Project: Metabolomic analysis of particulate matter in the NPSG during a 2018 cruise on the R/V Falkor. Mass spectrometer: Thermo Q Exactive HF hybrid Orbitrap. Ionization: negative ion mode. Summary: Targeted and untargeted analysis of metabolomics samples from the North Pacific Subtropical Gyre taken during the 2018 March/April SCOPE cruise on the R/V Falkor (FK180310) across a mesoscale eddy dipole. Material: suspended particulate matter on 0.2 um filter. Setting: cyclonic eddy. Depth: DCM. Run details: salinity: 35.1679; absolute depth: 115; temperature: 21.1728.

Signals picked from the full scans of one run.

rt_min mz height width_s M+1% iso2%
17.64 348.870 1.3e5 17 - -
17.64 214.933 1.3e5 17 - -
17.65 148.961 6.2e5 261 - -
17.65 157.086 1.0e5 13 - -
17.65 284.268 9.9e4 6 - -
17.67 60.967 6.5e5 5 - -
17.67 96.911 1.5e5 6 - -
17.67 117.055 9.3e4 12 - -
17.68 60.974 1.9e5 10 - -
17.68 171.138 1.1e5 25 - -
17.70 61.002 4.8e5 9 - -
17.70 103.039 1.3e5 58 - -
17.70 100.003 9.9e4 9 - -
17.71 72.008 9.1e4 4 - -
17.73 67.029 1.3e5 7 - -
17.73 94.029 1.1e5 21 - -
17.73 289.130 1.1e5 18 - -
17.73 97.065 9.7e4 16 - -
17.74 60.957 2.7e5 36 - -
17.76 227.364 1.9e5 44 - -
17.76 94.963 1.5e5 72 - -
17.76 187.097 7.3e4 7 - -
17.77 66.009 5.2e5 9 - -
17.77 61.036 2.3e5 11 - -
17.77 133.040 1.9e5 7 - -
17.77 188.954 9.7e4 6 - -
17.77 183.067 9.4e4 12 - -
17.77 128.034 8.8e4 7 - -
17.77 110.043 8.7e4 6 - -
17.79 60.957 2.4e5 16 - -
17.79 256.947 1.3e5 10 - -
17.79 198.956 7.5e4 10 - -
17.81 149.962 1.3e5 19 - -
17.82 213.149 1.2e5 15 - -
17.82 243.124 9.3e4 15 - -
17.84 60.967 5.4e5 5 - -
17.84 116.933 1.2e5 105 - -
17.85 120.019 1.3e5 15 - -
17.87 60.870 5.3e5 14 - -
17.87 117.018 1.5e5 20 - -
